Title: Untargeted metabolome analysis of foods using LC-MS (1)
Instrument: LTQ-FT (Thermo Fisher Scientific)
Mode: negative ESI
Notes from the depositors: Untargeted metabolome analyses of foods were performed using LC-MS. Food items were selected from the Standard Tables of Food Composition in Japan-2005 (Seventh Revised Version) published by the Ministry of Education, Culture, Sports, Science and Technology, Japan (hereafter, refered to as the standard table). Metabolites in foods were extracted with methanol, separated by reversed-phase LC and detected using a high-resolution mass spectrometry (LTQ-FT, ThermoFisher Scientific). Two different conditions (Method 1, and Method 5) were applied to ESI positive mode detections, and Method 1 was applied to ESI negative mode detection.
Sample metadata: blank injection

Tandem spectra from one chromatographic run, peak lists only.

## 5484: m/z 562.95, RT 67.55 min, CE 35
516.55 : 999; 545.22 : 925; 517.29 : 725; 532.94 : 412; 466.51 : 375; 527.07 : 374; 456.37 : 341; 544.33 : 299; 411.60 : 273; 528.86 : 272; 471.63 : 270; 407.24 : 228; 359.41 : 190; 326.21 : 181

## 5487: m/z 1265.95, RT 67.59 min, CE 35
1105.89 : 999; 1223.67 : 159; 1006.22 : 157; 906.32 : 55

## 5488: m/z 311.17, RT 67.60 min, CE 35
183.00 : 999; 293.25 : 600; 249.19 : 200; 311.17 : 176; 267.26 : 175; 295.32 : 137; 183.95 : 137; 197.05 : 122; 271.08 : 86; 247.33 : 79; 170.12 : 79; 274.89 : 76; 292.46 : 70; 243.15 : 68

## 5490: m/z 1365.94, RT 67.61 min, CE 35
996.23 : 999; 972.75 : 482; 1206.39 : 179; 1347.47 : 166

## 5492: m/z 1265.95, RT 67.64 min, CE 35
1105.90 : 999; 1006.01 : 31

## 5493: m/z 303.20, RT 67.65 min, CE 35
285.22 : 999; 267.37 : 61

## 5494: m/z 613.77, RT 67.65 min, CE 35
597.05 : 999; 567.88 : 949; 569.46 : 864; 595.76 : 750; 570.30 : 643; 551.23 : 638; 577.52 : 626; 499.21 : 612; 281.57 : 577; 567.19 : 526; 414.49 : 481; 583.61 : 448; 575.64 : 442; 521.56 : 408

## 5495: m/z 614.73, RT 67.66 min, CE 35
568.37 : 999; 596.39 : 926; 578.31 : 678; 581.27 : 562; 570.49 : 550; 614.81 : 472; 579.58 : 405; 351.19 : 338; 457.80 : 333; 499.90 : 307; 597.31 : 295; 433.15 : 273; 545.87 : 268; 448.12 : 247

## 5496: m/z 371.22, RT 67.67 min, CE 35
353.28 : 999; 355.19 : 98; 327.25 : 95; 335.15 : 72; 325.38 : 63

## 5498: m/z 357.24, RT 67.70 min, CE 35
339.31 : 999; 341.31 : 100; 323.25 : 70; 313.19 : 69; 311.10 : 66; 340.39 : 51; 255.22 : 48; 257.42 : 40; 295.18 : 39; 321.32 : 35; 297.50 : 34; 269.32 : 33

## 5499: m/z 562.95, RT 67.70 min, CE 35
517.23 : 999; 516.17 : 847; 518.92 : 715; 545.26 : 546; 545.98 : 420; 440.28 : 407; 548.57 : 381; 527.35 : 314; 348.13 : 284; 495.20 : 278; 529.15 : 270; 420.87 : 263; 475.45 : 228; 437.00 : 199

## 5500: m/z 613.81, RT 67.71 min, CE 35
502.10 : 999; 569.40 : 755; 595.45 : 645; 553.51 : 595; 567.26 : 436; 467.17 : 436; 568.14 : 404; 404.04 : 402; 611.67 : 309; 279.35 : 284; 375.88 : 270; 298.83 : 252; 604.11 : 226; 523.22 : 218

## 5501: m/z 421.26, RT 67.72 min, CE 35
357.42 : 999; 374.75 : 390; 403.21 : 221; 339.42 : 173; 377.24 : 151; 378.24 : 148; 313.19 : 111; 375.43 : 70; 413.96 : 70; 404.07 : 64; 152.76 : 55; 258.01 : 53; 255.24 : 53; 350.15 : 42

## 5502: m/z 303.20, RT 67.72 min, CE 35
285.15 : 999

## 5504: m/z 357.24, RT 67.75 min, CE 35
339.25 : 999; 341.23 : 225; 313.23 : 93; 323.27 : 86; 311.10 : 86; 257.21 : 43; 285.27 : 33; 292.97 : 30

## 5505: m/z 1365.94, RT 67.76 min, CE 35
1112.48 : 999

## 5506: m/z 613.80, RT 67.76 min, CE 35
595.29 : 999; 594.34 : 521; 596.17 : 429; 519.07 : 389; 570.32 : 376; 567.56 : 334; 401.35 : 295; 205.08 : 257; 503.34 : 248; 560.32 : 237; 539.79 : 231; 310.71 : 226; 329.11 : 171; 518.17 : 162

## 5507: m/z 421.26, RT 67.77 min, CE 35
403.08 : 999; 375.10 : 842; 357.33 : 622; 325.31 : 443; 339.24 : 392; 343.31 : 340; 383.22 : 305; 415.38 : 264; 399.51 : 218; 403.93 : 182; 243.12 : 155; 297.12 : 133; 293.97 : 116; 376.97 : 115

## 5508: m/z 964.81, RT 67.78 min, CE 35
904.43 : 999; 943.98 : 674; 918.03 : 650; 876.24 : 504; 946.35 : 337; 932.57 : 261; 928.05 : 243; 929.08 : 206

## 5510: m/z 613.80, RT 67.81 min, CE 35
591.63 : 999; 567.14 : 494; 596.56 : 471; 297.34 : 446; 567.94 : 402; 585.72 : 294; 595.86 : 290; 569.24 : 255; 605.30 : 209; 594.93 : 156; 571.79 : 141; 427.30 : 109; 449.39 : 109; 541.54 : 106

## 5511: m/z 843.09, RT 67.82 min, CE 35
796.66 : 999; 481.17 : 870; 824.93 : 834; 775.28 : 282; 413.25 : 265; 799.72 : 225; 720.24 : 149; 819.59 : 126

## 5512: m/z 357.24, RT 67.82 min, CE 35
339.24 : 999; 341.29 : 249; 311.00 : 125; 313.23 : 71; 201.11 : 69; 285.10 : 60; 323.30 : 46; 263.15 : 43; 283.33 : 40

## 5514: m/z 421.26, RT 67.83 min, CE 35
375.27 : 999; 402.77 : 738; 325.31 : 599; 403.54 : 480; 357.27 : 366; 376.92 : 359; 385.51 : 337; 339.36 : 266; 411.94 : 252; 373.94 : 186; 374.60 : 159; 243.07 : 140; 329.47 : 124; 290.85 : 111

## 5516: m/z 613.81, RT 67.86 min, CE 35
497.08 : 999; 596.18 : 838; 597.61 : 590; 569.34 : 428; 567.40 : 401; 374.16 : 342; 470.35 : 310; 576.92 : 278; 439.97 : 248; 516.26 : 244; 568.16 : 220; 596.84 : 186; 533.13 : 178; 482.92 : 171

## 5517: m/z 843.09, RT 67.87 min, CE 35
833.94 : 999; 828.07 : 734; 779.05 : 243; 806.38 : 183; 495.23 : 166; 768.90 : 107; 824.21 : 99; 807.00 : 66; 565.29 : 65

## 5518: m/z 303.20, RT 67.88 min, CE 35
285.28 : 999

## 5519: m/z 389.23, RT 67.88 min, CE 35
371.04 : 999; 371.68 : 504; 343.12 : 379; 289.11 : 150; 353.23 : 103; 345.33 : 101; 155.07 : 91; 301.18 : 89; 185.27 : 67; 351.28 : 66; 373.42 : 66; 335.34 : 64; 261.30 : 56; 291.23 : 52

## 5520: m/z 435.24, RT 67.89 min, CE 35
417.02 : 999; 389.17 : 982; 371.36 : 452; 305.08 : 418; 293.10 : 316; 400.29 : 284; 340.77 : 283; 399.10 : 251; 434.84 : 189; 353.47 : 184; 417.83 : 179; 321.18 : 173; 355.10 : 172; 287.12 : 158

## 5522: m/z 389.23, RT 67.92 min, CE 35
371.33 : 999; 343.12 : 385; 372.27 : 235; 327.41 : 202; 245.05 : 194; 261.27 : 189; 275.22 : 145; 233.19 : 128; 373.27 : 97; 355.32 : 89; 289.45 : 84; 361.91 : 83; 353.41 : 82; 388.85 : 81

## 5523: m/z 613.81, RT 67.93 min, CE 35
566.99 : 999; 568.23 : 685; 594.33 : 578; 572.93 : 466; 502.60 : 462; 293.17 : 415; 565.05 : 393; 596.22 : 325; 235.17 : 259; 552.78 : 224; 534.61 : 177; 264.83 : 162; 577.00 : 147; 585.06 : 143

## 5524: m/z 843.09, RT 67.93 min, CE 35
824.11 : 999; 697.05 : 556; 799.49 : 506; 772.78 : 440; 712.21 : 359; 800.14 : 351; 493.21 : 337; 586.98 : 307; 700.14 : 209; 775.51 : 143

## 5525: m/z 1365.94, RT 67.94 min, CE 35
1345.99 : 999

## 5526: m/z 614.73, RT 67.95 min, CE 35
567.98 : 999; 596.30 : 838; 578.37 : 812; 597.40 : 752; 569.08 : 679; 598.86 : 573; 556.91 : 414; 456.24 : 373; 440.74 : 308; 509.33 : 307; 557.72 : 303; 410.22 : 255; 322.30 : 241; 516.67 : 241

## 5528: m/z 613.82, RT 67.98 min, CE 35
595.99 : 999; 568.32 : 882; 595.18 : 676; 572.82 : 628; 517.13 : 620; 578.29 : 529; 567.15 : 512; 533.68 : 506; 545.93 : 336; 520.53 : 334; 551.17 : 227; 581.79 : 206; 485.25 : 172; 470.78 : 170

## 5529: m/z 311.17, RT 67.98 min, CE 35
183.02 : 999; 293.08 : 648; 311.24 : 273; 183.89 : 227; 249.30 : 160; 267.11 : 117; 197.05 : 75; 265.06 : 69; 270.11 : 65; 198.18 : 58; 239.36 : 54; 226.21 : 54; 171.13 : 52; 243.14 : 47

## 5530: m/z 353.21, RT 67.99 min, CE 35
335.29 : 999; 337.29 : 144; 309.26 : 108; 317.21 : 65; 259.32 : 64; 318.02 : 34

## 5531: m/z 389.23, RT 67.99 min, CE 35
371.33 : 999; 343.20 : 443; 353.21 : 200; 372.23 : 132; 327.29 : 129; 247.17 : 126; 289.36 : 122; 347.11 : 120; 309.21 : 98; 370.56 : 87; 143.06 : 82; 259.39 : 82; 261.18 : 77; 277.15 : 77

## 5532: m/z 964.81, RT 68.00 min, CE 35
907.64 : 999; 367.92 : 859; 514.29 : 723; 858.12 : 632; 919.14 : 576; 936.22 : 365; 826.84 : 336; 896.21 : 336

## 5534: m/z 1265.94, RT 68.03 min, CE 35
1105.90 : 999; 906.11 : 387; 1005.98 : 289; 951.38 : 105; 1257.12 : 81

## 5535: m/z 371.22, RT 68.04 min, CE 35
353.29 : 999; 327.25 : 118; 329.34 : 74; 233.28 : 66; 335.21 : 60; 355.22 : 54; 325.19 : 42; 185.03 : 38; 297.08 : 36

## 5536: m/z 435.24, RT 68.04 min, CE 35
400.40 : 999; 417.14 : 918; 389.20 : 563; 353.43 : 431; 337.67 : 267; 339.32 : 249; 399.10 : 228; 347.29 : 219; 391.30 : 213; 326.92 : 203; 418.41 : 166; 197.15 : 164; 378.52 : 152; 355.34 : 142

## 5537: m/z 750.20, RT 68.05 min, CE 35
726.18 : 999; 703.85 : 982; 732.10 : 955; 733.84 : 779; 678.09 : 694; 750.53 : 679; 713.89 : 554; 498.81 : 350; 662.13 : 197; 297.11 : 174; 614.00 : 151; 721.94 : 128; 728.78 : 113

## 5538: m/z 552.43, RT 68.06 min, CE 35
456.22 : 999; 221.91 : 950; 516.03 : 652; 219.93 : 318; 542.64 : 292; 535.05 : 281; 505.96 : 280; 514.70 : 232; 534.19 : 230; 344.20 : 228; 422.17 : 203; 203.91 : 201; 478.01 : 200; 535.86 : 166

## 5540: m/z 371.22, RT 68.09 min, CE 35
353.24 : 999; 335.32 : 87; 277.33 : 74; 325.19 : 45; 355.37 : 37; 326.99 : 32

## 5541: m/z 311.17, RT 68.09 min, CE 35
183.07 : 999; 293.12 : 525; 267.22 : 242; 311.26 : 224; 249.16 : 182; 183.99 : 178; 197.03 : 140; 247.12 : 99; 242.87 : 80; 263.16 : 68; 269.03 : 56; 270.97 : 51; 239.27 : 47; 268.03 : 37

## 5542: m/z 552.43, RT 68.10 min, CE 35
456.26 : 999; 516.13 : 454; 221.91 : 418; 483.33 : 214; 508.92 : 176; 505.87 : 137; 534.88 : 93; 478.80 : 89; 203.67 : 84; 478.05 : 82; 476.28 : 81; 506.95 : 75; 442.99 : 63; 454.43 : 62

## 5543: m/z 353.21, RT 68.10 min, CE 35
335.25 : 999; 337.37 : 138; 259.25 : 74; 309.45 : 54; 333.56 : 39; 317.09 : 37; 334.34 : 32; 321.26 : 32

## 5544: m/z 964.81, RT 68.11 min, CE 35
964.91 : 999; 947.67 : 730; 523.15 : 708

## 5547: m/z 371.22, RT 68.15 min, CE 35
353.33 : 999; 311.25 : 111; 335.60 : 85; 327.24 : 80; 277.22 : 73; 309.14 : 66; 325.12 : 65; 355.34 : 52

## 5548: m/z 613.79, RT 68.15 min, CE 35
546.41 : 999; 462.13 : 274; 595.72 : 236; 568.22 : 232; 567.07 : 212; 556.16 : 199; 541.67 : 193; 604.18 : 193; 579.66 : 170; 581.20 : 161; 569.39 : 135; 552.04 : 128; 570.97 : 117; 301.88 : 114

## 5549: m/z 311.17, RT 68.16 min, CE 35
183.04 : 999; 293.28 : 688; 267.21 : 292; 311.29 : 241; 292.64 : 164; 184.04 : 163; 249.37 : 160; 169.97 : 78; 196.96 : 75; 225.73 : 63; 213.07 : 53; 251.19 : 52; 264.92 : 50; 197.66 : 49

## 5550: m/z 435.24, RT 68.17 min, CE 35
416.88 : 999; 389.37 : 407; 371.31 : 372; 339.34 : 303; 335.08 : 259; 426.53 : 240; 400.38 : 211; 420.07 : 176; 390.68 : 175; 249.00 : 150; 435.03 : 113; 234.98 : 107; 375.08 : 83; 287.09 : 79

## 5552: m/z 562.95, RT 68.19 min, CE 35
416.57 : 999; 540.42 : 934; 516.40 : 860; 501.53 : 698; 430.19 : 559; 443.31 : 469; 470.61 : 456; 517.63 : 446; 531.06 : 404; 293.25 : 332; 448.21 : 280; 521.44 : 273; 544.86 : 262; 379.79 : 253

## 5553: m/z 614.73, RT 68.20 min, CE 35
568.08 : 999; 596.17 : 959; 517.97 : 909; 552.42 : 853; 500.08 : 566; 606.63 : 561; 539.29 : 554; 511.31 : 370; 417.01 : 367; 392.06 : 346; 524.51 : 344; 593.03 : 327; 569.12 : 317; 582.41 : 310

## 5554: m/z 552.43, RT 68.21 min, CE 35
456.20 : 999; 221.89 : 714; 533.93 : 689; 543.79 : 457; 534.96 : 431; 483.42 : 289; 491.39 : 252; 516.09 : 243; 436.10 : 202; 166.90 : 191; 457.37 : 183; 429.86 : 150; 509.15 : 133; 513.83 : 113

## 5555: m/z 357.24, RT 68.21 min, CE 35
339.23 : 999; 341.40 : 123; 323.19 : 107; 311.17 : 56; 340.18 : 42; 243.13 : 34; 297.25 : 32

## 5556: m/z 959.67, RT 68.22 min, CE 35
924.71 : 999; 856.07 : 662; 913.78 : 388; 821.13 : 326; 786.52 : 227; 941.78 : 123

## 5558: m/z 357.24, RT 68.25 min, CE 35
339.24 : 999; 341.32 : 138; 323.37 : 110; 311.18 : 43; 322.22 : 41; 257.16 : 35; 329.19 : 30; 287.38 : 30

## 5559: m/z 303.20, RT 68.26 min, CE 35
285.23 : 999

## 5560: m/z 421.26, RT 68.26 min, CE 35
357.35 : 999; 325.32 : 668; 403.28 : 577; 375.18 : 537; 377.28 : 365; 339.42 : 321; 353.15 : 305; 413.31 : 245; 406.23 : 223; 378.60 : 219; 283.43 : 200; 384.96 : 177; 363.53 : 154; 269.31 : 141

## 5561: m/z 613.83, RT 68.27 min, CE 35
541.69 : 999; 567.21 : 951; 584.77 : 492; 343.88 : 425; 595.16 : 414; 342.37 : 378; 281.97 : 328; 403.33 : 314; 479.04 : 281; 550.47 : 273; 315.26 : 268; 569.87 : 259; 318.03 : 227; 498.36 : 204

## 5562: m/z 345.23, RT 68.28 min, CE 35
327.24 : 999; 281.07 : 130; 309.30 : 116; 301.45 : 100; 283.13 : 85; 171.09 : 74; 311.43 : 71; 328.36 : 59; 300.77 : 57; 249.29 : 55; 233.17 : 45; 227.11 : 39; 299.20 : 36; 267.13 : 34

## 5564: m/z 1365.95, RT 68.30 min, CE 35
1343.19 : 999

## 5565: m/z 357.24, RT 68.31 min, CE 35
339.24 : 999; 341.31 : 175; 323.29 : 72; 339.92 : 69; 311.27 : 52; 269.37 : 44; 297.13 : 36; 313.18 : 36; 321.26 : 35; 257.12 : 35; 283.34 : 31; 273.32 : 30

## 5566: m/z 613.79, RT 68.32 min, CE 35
567.30 : 999; 595.64 : 918; 568.18 : 797; 553.56 : 783; 501.80 : 337; 555.21 : 327; 588.23 : 327; 522.04 : 311; 477.20 : 289; 330.89 : 220; 498.41 : 176; 578.03 : 173; 336.06 : 143; 525.49 : 122

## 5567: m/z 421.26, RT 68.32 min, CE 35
403.30 : 999; 357.30 : 903; 339.28 : 332; 375.25 : 250; 376.31 : 194; 347.91 : 182; 377.17 : 178; 378.42 : 172; 384.33 : 167; 385.27 : 162; 343.52 : 134; 404.21 : 134; 404.89 : 115; 295.30 : 106

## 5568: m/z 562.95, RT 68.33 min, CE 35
516.58 : 999; 545.13 : 516; 446.21 : 375; 455.25 : 217; 525.95 : 204; 419.24 : 197; 524.02 : 179; 517.35 : 124; 488.55 : 123; 467.10 : 99; 490.54 : 96; 451.10 : 85; 494.70 : 74; 461.30 : 73

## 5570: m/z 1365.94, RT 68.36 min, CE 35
1341.44 : 999; 1366.15 : 279

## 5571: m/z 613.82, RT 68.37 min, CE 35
595.76 : 999; 567.17 : 840; 480.59 : 654; 605.28 : 636; 492.53 : 424; 570.26 : 385; 514.39 : 379; 465.57 : 308; 596.39 : 304; 515.26 : 285; 611.48 : 250; 593.40 : 235; 284.13 : 214; 591.37 : 179

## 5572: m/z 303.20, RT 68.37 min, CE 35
285.21 : 999

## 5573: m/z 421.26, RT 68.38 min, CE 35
357.37 : 999; 374.73 : 631; 403.18 : 392; 325.26 : 244; 274.00 : 198; 385.37 : 177; 275.46 : 175; 299.26 : 175; 392.46 : 158; 303.60 : 127; 265.01 : 120; 339.43 : 118; 404.41 : 115; 345.30 : 110

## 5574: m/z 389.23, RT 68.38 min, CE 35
371.31 : 999; 343.11 : 987; 370.61 : 759; 372.15 : 683; 353.03 : 564; 345.04 : 559; 289.29 : 507; 357.43 : 436; 327.42 : 295; 383.25 : 285; 305.47 : 201; 355.45 : 193; 349.40 : 179; 293.13 : 167

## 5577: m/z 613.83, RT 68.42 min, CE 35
595.98 : 999; 585.82 : 768; 567.41 : 481; 497.23 : 405; 607.02 : 379; 595.37 : 364; 597.11 : 351; 539.39 : 330; 323.55 : 248; 565.30 : 224; 569.78 : 217; 570.39 : 205; 551.28 : 204; 545.44 : 194

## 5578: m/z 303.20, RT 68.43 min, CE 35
285.24 : 999

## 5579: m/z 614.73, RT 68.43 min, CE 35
568.03 : 999; 551.55 : 966; 596.11 : 911; 569.15 : 880; 546.74 : 650; 461.97 : 607; 599.10 : 552; 570.29 : 519; 570.92 : 419; 227.17 : 383; 299.42 : 373; 554.27 : 358; 464.27 : 348; 471.83 : 339

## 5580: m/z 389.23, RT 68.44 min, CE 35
371.18 : 999; 343.10 : 304; 353.34 : 199; 227.23 : 130; 345.33 : 96; 261.20 : 87; 273.40 : 84; 339.21 : 80; 360.73 : 76; 191.11 : 74; 371.97 : 70; 335.15 : 66; 201.13 : 62; 329.27 : 60

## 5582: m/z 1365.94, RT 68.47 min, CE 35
1205.58 : 999

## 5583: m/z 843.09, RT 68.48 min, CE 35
620.88 : 999; 751.97 : 709; 792.62 : 635; 804.20 : 622; 534.79 : 536; 469.02 : 490; 736.76 : 442; 729.43 : 392; 467.31 : 381; 824.58 : 355; 807.46 : 350; 588.08 : 346; 783.98 : 219; 581.94 : 171

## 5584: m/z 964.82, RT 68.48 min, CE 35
848.04 : 999; 814.72 : 736; 890.53 : 681; 904.87 : 641; 894.78 : 586; 635.31 : 383; 743.98 : 277; 803.88 : 275

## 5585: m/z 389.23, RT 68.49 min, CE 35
371.22 : 999; 343.39 : 371; 339.22 : 259; 327.36 : 142; 259.20 : 83; 380.00 : 82; 345.22 : 82; 329.34 : 81; 219.12 : 79; 289.22 : 75; 173.17 : 75; 293.15 : 67; 351.28 : 67; 331.18 : 52

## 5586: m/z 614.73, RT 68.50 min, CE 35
596.15 : 999; 568.82 : 376; 570.64 : 285; 521.98 : 240; 542.52 : 210; 473.51 : 205; 412.21 : 197; 500.95 : 178; 547.14 : 168; 591.04 : 154; 578.64 : 150; 205.91 : 145; 534.19 : 137; 596.86 : 121

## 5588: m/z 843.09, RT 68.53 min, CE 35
797.72 : 999; 825.49 : 841; 824.81 : 465; 461.29 : 378; 798.97 : 354; 484.15 : 347; 626.22 : 272; 796.46 : 164; 757.99 : 116; 789.48 : 115

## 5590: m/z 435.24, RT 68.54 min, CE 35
400.28 : 999; 389.01 : 943; 399.25 : 684; 360.92 : 528; 311.38 : 481; 416.79 : 411; 353.16 : 260; 391.36 : 258; 330.10 : 201; 371.21 : 169; 387.09 : 167; 397.12 : 164; 319.20 : 150; 369.56 : 148

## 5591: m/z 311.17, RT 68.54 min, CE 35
183.01 : 999; 293.26 : 973; 311.36 : 296; 266.86 : 295; 183.98 : 225; 249.41 : 127; 295.27 : 124; 197.16 : 115; 239.38 : 76; 292.64 : 49; 248.51 : 48; 267.54 : 46; 225.96 : 45; 307.20 : 42

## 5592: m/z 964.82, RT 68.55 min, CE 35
942.20 : 999; 932.53 : 456; 738.03 : 308; 918.75 : 300; 928.36 : 271; 965.11 : 208; 939.45 : 172; 911.99 : 169; 843.64 : 83

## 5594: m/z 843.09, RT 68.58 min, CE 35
581.87 : 999; 636.80 : 969; 825.64 : 874; 463.16 : 873; 827.66 : 764; 673.25 : 685; 779.29 : 557; 500.08 : 547; 775.59 : 364; 804.84 : 333; 824.10 : 280; 341.92 : 219; 690.69 : 138; 395.48 : 137

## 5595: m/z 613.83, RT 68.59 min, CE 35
529.25 : 999; 598.91 : 997; 577.77 : 874; 530.38 : 632; 415.82 : 602; 570.75 : 535; 453.91 : 512; 594.31 : 475; 422.53 : 432; 280.94 : 406; 299.22 : 370; 595.25 : 362; 338.86 : 362; 468.12 : 360

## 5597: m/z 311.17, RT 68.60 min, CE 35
183.04 : 999; 293.12 : 758; 267.11 : 255; 311.33 : 217; 184.00 : 192; 249.22 : 128; 198.14 : 128; 247.51 : 127; 197.01 : 122; 268.01 : 114; 269.41 : 69; 295.26 : 46; 238.97 : 44; 243.04 : 40

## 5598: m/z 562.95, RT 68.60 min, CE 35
516.92 : 999; 516.21 : 718; 508.15 : 588; 321.97 : 578; 544.49 : 560; 560.34 : 405; 545.40 : 400; 500.19 : 377; 309.23 : 326; 495.05 : 321; 503.23 : 297; 420.44 : 253; 535.84 : 247; 521.22 : 244

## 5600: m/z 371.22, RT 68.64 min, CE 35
353.29 : 999; 325.18 : 88; 335.20 : 81; 355.44 : 53; 311.07 : 46; 229.20 : 35; 327.05 : 34; 337.22 : 31; 309.35 : 30

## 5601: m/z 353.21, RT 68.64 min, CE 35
335.25 : 999; 309.21 : 69; 317.09 : 64; 259.22 : 53; 337.36 : 52; 307.08 : 48; 290.83 : 39; 316.01 : 33; 336.31 : 33
